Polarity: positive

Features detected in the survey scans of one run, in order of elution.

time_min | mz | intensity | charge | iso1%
13.76 | 101.009 | 1.3e1 | - | -
13.76 | 510.480 | 1.0e1 | - | -
13.76 | 675.679 | 6.3e0 | - | -
13.77 | 243.889 | 5.0e1 | - | -
13.77 | 633.406 | 1.7e1 | - | -
13.77 | 282.911 | 1.0e1 | - | -
13.77 | 102.031 | 9.8e0 | - | -
13.78 | 115.962 | 2.6e1 | - | -
13.78 | 101.073 | 2.1e1 | - | -
13.78 | 126.974 | 1.2e1 | - | -
13.79 | 620.602 | 1.4e1 | - | -
13.79 | 109.969 | 9.1e0 | - | -
13.80 | 102.504 | 7.4e0 | - | -
13.82 | 435.250 | 3.1e1 | - | -
13.82 | 144.982 | 2.1e1 | - | -
13.82 | 580.587 | 1.2e1 | - | -
13.82 | 536.507 | 1.5e1 | - | -
13.83 | 153.967 | 2.1e1 | - | -
13.83 | 146.979 | 1.4e1 | - | -
13.83 | 407.323 | 1.3e1 | - | -
13.83 | 114.016 | 1.0e1 | - | -
13.83 | 692.412 | 1.0e1 | - | -
13.83 | 161.979 | 5.1e0 | - | -
13.84 | 112.519 | 4.2e1 | - | -
13.85 | 142.995 | 2.7e1 | - | -
13.85 | 424.399 | 1.0e1 | - | -
13.85 | 574.503 | 9.1e0 | - | -
13.86 | 241.888 | 3.5e1 | - | -
13.86 | 140.952 | 3.0e1 | - | -
13.86 | 125.994 | 6.4e0 | - | -
13.86 | 101.961 | 6.1e0 | - | -
13.87 | 155.969 | 1.4e1 | - | -
13.87 | 180.975 | 1.0e1 | - | -
13.87 | 634.623 | 1.1e1 | - | -
13.87 | 608.574 | 1.0e1 | - | -
13.88 | 110.018 | 5.1e1 | - | -
13.88 | 117.965 | 1.8e1 | - | -
13.88 | 126.964 | 7.1e0 | - | -
13.89 | 111.521 | 6.0e1 | - | -
13.89 | 125.963 | 1.8e1 | - | -
13.92 | 223.989 | 9.4e1 | - | -
13.92 | 126.983 | 6.0e0 | - | -
13.93 | 141.956 | 5.8e1 | - | -
13.93 | 100.007 | 2.2e1 | - | -
13.93 | 149.986 | 9.8e0 | - | -
13.93 | 113.018 | 4.1e1 | - | -
13.94 | 243.888 | 4.6e1 | - | -
13.94 | 606.586 | 1.4e1 | - | -
13.94 | 492.450 | 9.1e0 | - | -
13.95 | 165.992 | 3.6e1 | - | -
13.95 | 101.070 | 2.4e1 | - | -
13.95 | 138.965 | 1.5e1 | - | -
13.96 | 508.474 | 1.4e1 | - | -
13.96 | 100.959 | 1.3e1 | - | -
13.97 | 158.964 | 3.7e1 | - | -
13.97 | 167.992 | 1.2e1 | - | -
13.97 | 114.013 | 1.1e1 | - | -
13.98 | 601.411 | 2.8e1 | - | -
13.98 | 538.517 | 1.2e1 | - | -
13.98 | 223.993 | 8.7e1 | - | -
13.98 | 110.020 | 4.5e1 | - | -
13.98 | 617.411 | 3.5e1 | - | -
13.98 | 142.991 | 3.1e1 | - | -
13.98 | 108.963 | 1.3e1 | - | -
13.99 | 101.007 | 1.3e1 | - | -
13.99 | 146.980 | 1.2e1 | - | -
14.00 | 184.989 | 1.0e2 | - | -
14.00 | 178.995 | 2.0e1 | - | -
14.01 | 157.017 | 1.1e1 | - | -
14.02 | 241.887 | 3.4e1 | - | -
14.02 | 140.945 | 1.5e1 | - | -
14.03 | 145.962 | 3.3e1 | - | -
14.03 | 117.973 | 9.1e0 | - | -
14.04 | 142.987 | 2.5e1 | - | -
14.04 | 143.965 | 8.9e1 | - | -
14.04 | 112.518 | 4.3e1 | - | -
14.04 | 302.975 | 3.8e1 | - | -
14.05 | 263.240 | 8.9e1 | - | -
14.05 | 165.986 | 4.6e1 | - | -
14.05 | 100.005 | 2.1e1 | - | -
14.05 | 108.023 | 1.2e1 | - | -
14.06 | 290.612 | 4.3e1 | - | -
14.06 | 564.534 | 1.6e1 | - | -
14.07 | 101.072 | 2.9e1 | - | -
14.07 | 138.976 | 2.2e1 | - | -
14.07 | 158.954 | 1.4e1 | - | -
14.07 | 291.603 | 1.3e1 | - | -
14.07 | 100.961 | 9.1e0 | - | -
14.08 | 112.514 | 3.6e1 | - | -
14.08 | 156.989 | 1.6e1 | - | -
14.09 | 145.948 | 2.4e1 | - | -
14.09 | 448.255 | 4.6e1 | - | -
14.09 | 353.324 | 3.4e1 | - | -
14.10 | 374.302 | 1.0e2 | - | -
14.10 | 141.973 | 9.5e1 | - | -
14.12 | 355.285 | 6.2e1 | - | -
14.12 | 541.181 | 6.1e1 | - | -
14.12 | 100.016 | 2.0e1 | - | -
14.12 | 711.197 | 1.6e1 | - | -
14.12 | 988.506 | 1.2e1 | - | -
14.13 | 527.230 | 3.8e1 | - | -
14.13 | 178.995 | 3.0e1 | - | -
14.13 | 566.605 | 1.2e1 | - | -
14.14 | 337.152 | 1.1e2 | - | -
14.14 | 506.253 | 8.4e1 | - | -
14.14 | 302.979 | 7.3e1 | - | -
14.14 | 113.963 | 3.0e1 | - | -
14.15 | 101.070 | 2.8e1 | - | -
14.15 | 235.174 | 2.5e1 | - | -
14.16 | 536.520 | 1.9e1 | - | -
14.16 | 269.088 | 1.9e1 | - | -
14.17 | 290.612 | 6.2e1 | - | -
14.18 | 506.261 | 1.0e2 | - | -
14.18 | 110.017 | 3.8e1 | - | -
14.18 | 138.989 | 9.7e0 | - | -
14.19 | 140.993 | 4.9e1 | - | -
14.19 | 183.970 | 2.3e1 | - | -
14.19 | 117.963 | 1.1e1 | - | -
14.20 | 271.088 | 7.3e1 | - | -
14.20 | 966.540 | 3.5e1 | - | -
14.20 | 137.965 | 2.6e1 | - | -
14.20 | 578.196 | 9.1e1 | - | -
14.20 | 626.323 | 7.1e1 | - | -
14.20 | 466.261 | 6.7e1 | - | -
14.20 | 498.313 | 5.9e1 | - | -
14.21 | 270.100 | 5.9e1 | - | -
14.22 | 483.274 | 8.6e1 | - | -
14.22 | 540.191 | 5.4e1 | - | -
14.22 | 749.404 | 5.0e1 | - | -
14.22 | 540.542 | 1.8e1 | - | -
14.23 | 625.321 | 8.2e1 | - | -
14.23 | 186.984 | 4.4e1 | - | -
14.23 | 740.918 | 3.6e1 | 2 | 107
14.23 | 113.968 | 2.3e1 | - | -
14.23 | 608.602 | 2.0e1 | - | -
14.23 | 582.218 | 1.7e1 | - | -
14.24 | 739.934 | 6.6e1 | 2 | 92
14.24 | 667.382 | 4.6e1 | - | -
14.24 | 579.192 | 4.3e1 | - | -
14.24 | 338.266 | 2.1e1 | - | -
14.25 | 806.386 | 1.0e2 | - | -
14.25 | 694.468 | 4.2e1 | - | -
14.26 | 466.253 | 7.9e1 | - | -
14.26 | 433.247 | 6.0e1 | - | -
14.26 | 271.195 | 9.6e1 | - | -
14.26 | 693.447 | 8.9e1 | - | -
14.26 | 385.187 | 8.7e1 | - | -
14.26 | 767.393 | 5.4e1 | - | -
14.26 | 765.380 | 5.0e1 | - | -
14.26 | 304.971 | 3.5e1 | - | -
14.27 | 619.432 | 3.9e1 | - | -
14.27 | 649.405 | 3.5e1 | - | -
14.27 | 626.813 | 3.2e1 | - | -
14.27 | 709.151 | 1.2e1 | - | -
14.28 | 181.131 | 1.5e1 | - | -
14.29 | 560.491 | 1.7e1 | - | -
14.30 | 672.420 | 9.8e1 | - | -
14.30 | 468.439 | 2.2e1 | - | -
14.30 | 631.379 | 2.1e1 | - | -
14.31 | 313.910 | 1.9e1 | - | -
14.31 | 365.253 | 2.3e1 | - | -
14.32 | 141.005 | 3.4e1 | - | -
14.32 | 507.261 | 3.1e1 | - | -
14.32 | 1022.478 | 1.5e1 | - | -
14.34 | 466.265 | 7.2e1 | - | -
14.34 | 576.531 | 2.5e1 | - | -
14.35 | 541.181 | 8.2e1 | - | -
14.35 | 302.979 | 7.7e1 | - | -
14.35 | 270.096 | 5.7e1 | - | -
14.35 | 538.161 | 2.1e1 | - | -
14.36 | 483.269 | 9.5e1 | - | -
14.36 | 143.964 | 7.9e1 | - | -
14.36 | 537.189 | 7.4e1 | - | -
14.36 | 506.471 | 3.4e1 | - | -
14.36 | 604.588 | 2.5e1 | - | -
14.36 | 484.247 | 1.3e1 | - | -
14.37 | 291.618 | 2.9e1 | - | -
14.37 | 552.540 | 2.8e1 | - | -
14.37 | 524.528 | 2.2e1 | - | -
14.37 | 660.616 | 1.1e1 | - | -
14.37 | 506.261 | 9.9e1 | - | -
14.37 | 114.015 | 1.8e1 | - | -
14.38 | 115.967 | 3.3e1 | - | -
14.38 | 580.247 | 2.2e1 | - | -
14.38 | 510.493 | 1.9e1 | - | -
14.39 | 284.912 | 1.9e1 | - | -
14.40 | 290.614 | 5.7e1 | - | -
14.40 | 138.975 | 2.6e1 | - | -
14.41 | 111.518 | 5.6e1 | - | -
14.41 | 618.608 | 2.6e1 | - | -
14.41 | 600.153 | 1.5e1 | - | -
14.42 | 541.187 | 8.9e1 | - | -
14.42 | 668.623 | 1.2e1 | - | -
14.42 | 377.322 | 2.2e1 | - | -
14.43 | 139.993 | 1.1e2 | - | -
14.43 | 1021.452 | 3.1e1 | - | -
14.43 | 580.184 | 2.6e1 | - | -
14.44 | 304.969 | 3.7e1 | - | -
14.44 | 662.657 | 2.1e1 | - | -
14.44 | 680.124 | 1.8e1 | - | -
14.44 | 338.261 | 9.1e0 | - | -
14.45 | 496.487 | 3.8e1 | - | -
14.45 | 137.967 | 2.4e1 | - | -
14.46 | 578.192 | 1.0e2 | - | -
14.46 | 965.534 | 8.3e1 | - | -
14.46 | 165.988 | 2.5e1 | - | -
14.46 | 518.483 | 2.0e1 | - | -
14.46 | 686.127 | 1.2e1 | - | -
14.47 | 448.252 | 5.9e1 | - | -
14.47 | 482.466 | 3.2e1 | - | -
14.47 | 540.556 | 1.9e1 | - | -
14.47 | 125.973 | 1.7e1 | - | -
14.48 | 399.301 | 3.8e1 | - | -
14.48 | 965.553 | 7.7e1 | - | -
14.48 | 466.433 | 3.6e1 | - | -
14.49 | 540.190 | 7.3e1 | - | -
14.49 | 270.099 | 6.9e1 | - | -
14.49 | 290.610 | 6.3e1 | - | -
14.50 | 527.228 | 4.4e1 | - | -
14.50 | 113.015 | 3.6e1 | - | -
14.50 | 520.479 | 3.4e1 | - | -
14.50 | 271.091 | 3.1e1 | - | -
14.51 | 139.989 | 1.1e2 | - | -
14.51 | 508.475 | 4.7e1 | - | -
14.51 | 224.994 | 1.7e1 | - | -
14.51 | 698.117 | 1.1e1 | - | -
14.52 | 483.268 | 9.7e1 | - | -
14.52 | 243.892 | 4.3e1 | - | -
14.52 | 536.516 | 3.4e1 | - | -
14.52 | 512.502 | 2.1e1 | - | -
14.52 | 479.457 | 1.1e1 | - | -
14.53 | 186.983 | 4.9e1 | - | -
14.53 | 520.491 | 3.6e1 | - | -
14.53 | 690.696 | 1.5e1 | - | -
14.53 | 143.963 | 7.3e1 | - | -
14.53 | 537.185 | 5.8e1 | - | -
14.53 | 678.667 | 1.5e1 | - | -
14.54 | 987.491 | 3.5e1 | - | -
14.55 | 140.996 | 6.5e1 | - | -
14.55 | 562.517 | 2.6e1 | - | -
14.55 | 554.568 | 2.5e1 | - | -
14.55 | 138.972 | 2.4e1 | - | -
14.55 | 604.567 | 2.2e1 | - | -
14.55 | 284.899 | 1.7e1 | - | -
14.55 | 497.300 | 1.0e1 | - | -
14.56 | 302.979 | 8.2e1 | - | -
14.56 | 480.451 | 2.9e1 | - | -
14.56 | 178.990 | 1.9e1 | - | -
14.57 | 578.196 | 9.9e1 | - | -
14.57 | 270.099 | 7.8e1 | - | -
14.57 | 519.476 | 1.4e1 | - | -
14.58 | 540.195 | 6.8e1 | - | -
14.58 | 290.607 | 6.2e1 | - | -
14.58 | 457.218 | 2.0e1 | - | -
14.58 | 464.423 | 1.5e1 | - | -
14.58 | 682.122 | 1.3e1 | - | -
14.58 | 186.985 | 4.0e1 | - | -
14.58 | 550.540 | 3.8e1 | - | -
14.58 | 715.163 | 1.3e1 | - | -
14.59 | 141.955 | 3.0e1 | - | -
14.60 | 243.886 | 4.9e1 | - | -
14.60 | 1043.450 | 1.0e1 | - | -
14.61 | 965.552 | 8.1e1 | - | -
14.61 | 112.517 | 4.4e1 | - | -
14.61 | 337.271 | 3.9e1 | - | -
14.61 | 142.996 | 2.1e1 | - | -
14.61 | 291.134 | 1.5e1 | - | -
14.61 | 101.512 | 1.1e1 | - | -
14.62 | 223.991 | 9.6e1 | - | -
14.62 | 541.193 | 9.2e1 | - | -
14.62 | 186.981 | 4.3e1 | - | -
14.62 | 522.507 | 3.8e1 | - | -
14.62 | 543.180 | 2.7e1 | - | -
14.62 | 137.968 | 2.3e1 | - | -
14.63 | 496.484 | 4.7e1 | - | -
14.63 | 498.499 | 3.0e1 | - | -
14.63 | 552.530 | 2.9e1 | - | -
14.63 | 685.160 | 2.0e1 | - | -
14.63 | 528.241 | 1.5e1 | - | -
14.64 | 987.508 | 4.9e1 | - | -
14.64 | 576.539 | 3.4e1 | - | -
14.64 | 270.096 | 6.6e1 | - | -
14.64 | 101.070 | 3.7e1 | - | -
14.64 | 511.490 | 2.6e1 | - | -
14.64 | 100.010 | 1.7e1 | - | -
14.65 | 497.306 | 4.5e1 | - | -
14.65 | 484.266 | 2.9e1 | - | -
14.65 | 674.646 | 1.6e1 | - | -
14.65 | 1022.427 | 1.5e1 | - | -
14.66 | 448.258 | 5.9e1 | - | -
14.66 | 706.724 | 1.1e1 | - | -
14.67 | 223.994 | 8.0e1 | - | -
14.67 | 589.543 | 1.5e1 | - | -
14.68 | 662.625 | 3.5e1 | - | -
14.68 | 1021.471 | 2.9e1 | - | -
14.69 | 111.520 | 6.9e1 | - | -
14.69 | 578.569 | 4.4e1 | - | -
14.69 | 616.413 | 3.8e1 | - | -
14.69 | 468.452 | 3.0e1 | - | -
14.69 | 113.959 | 1.5e1 | - | -
14.69 | 143.961 | 7.3e1 | - | -
14.69 | 590.557 | 3.3e1 | - | -
14.70 | 618.587 | 3.5e1 | - | -
14.70 | 554.542 | 3.5e1 | - | -
14.70 | 636.619 | 2.8e1 | - | -
14.70 | 614.556 | 1.8e1 | - | -
14.70 | 431.218 | 1.4e1 | - | -
14.71 | 508.473 | 4.9e1 | - | -
14.71 | 641.089 | 2.4e1 | - | -
14.72 | 552.545 | 4.6e1 | - | -
14.72 | 470.473 | 2.2e1 | - | -
14.73 | 578.189 | 9.3e1 | - | -
14.73 | 562.520 | 4.0e1 | - | -
14.73 | 690.666 | 1.7e1 | - | -
14.74 | 648.635 | 3.9e1 | - | -
14.74 | 399.297 | 1.3e1 | - | -
14.74 | 692.430 | 1.2e1 | - | -
14.75 | 548.512 | 4.9e1 | - | -
14.75 | 597.610 | 1.3e1 | - | -
14.75 | 525.506 | 2.1e1 | - | -
14.76 | 673.422 | 5.7e1 | - | -
14.76 | 727.485 | 5.5e1 | - | -
14.76 | 243.884 | 5.3e1 | - | -
14.77 | 541.184 | 6.4e1 | - | -
14.77 | 466.256 | 4.7e1 | - | -
14.77 | 520.477 | 4.6e1 | - | -
14.77 | 606.592 | 3.8e1 | - | -
14.77 | 639.131 | 3.0e1 | - | -
14.77 | 504.446 | 2.5e1 | - | -
14.77 | 178.995 | 1.8e1 | - | -
14.78 | 546.493 | 3.9e1 | - | -
14.78 | 536.175 | 2.0e1 | - | -
14.78 | 456.447 | 2.0e1 | - | -
14.79 | 270.100 | 4.5e1 | - | -
14.79 | 142.993 | 3.5e1 | - | -
14.79 | 583.589 | 2.0e1 | - | -
14.79 | 1021.439 | 1.5e1 | - | -
14.79 | 442.434 | 1.5e1 | - | -
14.79 | 561.496 | 1.3e1 | - | -
14.80 | 580.574 | 4.4e1 | - | -
14.80 | 619.585 | 2.7e1 | - | -
14.80 | 494.477 | 5.4e1 | - | -
14.80 | 154.968 | 1.6e1 | - | -
14.81 | 184.988 | 1.1e2 | - | -
14.81 | 873.520 | 6.6e1 | - | -
14.81 | 186.986 | 5.9e1 | - | -
14.81 | 558.485 | 2.8e1 | - | -
14.82 | 113.014 | 4.4e1 | - | -
14.82 | 480.461 | 3.5e1 | - | -
14.82 | 100.011 | 2.3e1 | - | -
14.83 | 496.479 | 7.5e1 | - | -
14.83 | 536.517 | 6.1e1 | - | -
14.83 | 578.199 | 5.6e1 | - | -
14.83 | 101.074 | 3.8e1 | - | -
14.83 | 633.426 | 2.2e1 | - | -
14.83 | 607.158 | 1.9e1 | - | -
14.83 | 138.971 | 1.7e1 | - | -
14.84 | 534.492 | 5.7e1 | - | -
14.84 | 493.457 | 1.8e1 | - | -
14.84 | 101.508 | 1.4e1 | - | -
14.84 | 665.627 | 1.2e1 | - | -
14.86 | 527.230 | 4.2e1 | - | -
14.86 | 165.991 | 4.2e1 | - | -
14.86 | 490.448 | 2.3e1 | - | -
14.86 | 143.963 | 8.6e1 | - | -
14.86 | 560.516 | 4.7e1 | - | -
14.86 | 501.368 | 3.1e1 | - | -
14.86 | 154.961 | 1.7e1 | - | -
14.87 | 494.472 | 4.8e1 | - | -
14.87 | 602.554 | 3.4e1 | - | -
14.87 | 645.599 | 1.6e1 | - | -
14.88 | 617.405 | 2.8e1 | - | -
14.89 | 498.495 | 4.2e1 | - | -
14.89 | 523.501 | 3.1e1 | - | -
14.89 | 174.962 | 1.4e1 | - | -
14.90 | 506.470 | 5.0e1 | - | -
14.90 | 492.451 | 3.7e1 | - | -
14.90 | 165.994 | 3.3e1 | - | -
14.91 | 466.435 | 3.3e1 | - | -
14.91 | 591.562 | 2.6e1 | - | -
14.91 | 114.017 | 2.1e1 | - | -
14.91 | 594.627 | 4.2e1 | - | -
14.91 | 144.985 | 4.1e1 | - | -
14.91 | 607.607 | 2.5e1 | - | -
14.92 | 536.506 | 7.3e1 | - | -
14.92 | 580.563 | 5.5e1 | - | -
14.92 | 457.377 | 2.6e1 | - | -
14.92 | 651.666 | 1.8e1 | - | -
14.93 | 496.479 | 6.6e1 | - | -
14.93 | 532.480 | 6.0e1 | - | -
14.93 | 115.963 | 4.7e1 | - | -
14.93 | 609.620 | 3.5e1 | - | -
14.94 | 115.967 | 4.5e1 | - | -
14.94 | 142.988 | 3.5e1 | - | -
14.94 | 478.434 | 3.1e1 | - | -
14.95 | 534.499 | 7.7e1 | - | -
14.95 | 480.453 | 4.6e1 | - | -
14.95 | 447.260 | 4.6e1 | - | -
14.95 | 625.599 | 2.5e1 | - | -
14.95 | 125.971 | 2.4e1 | - | -
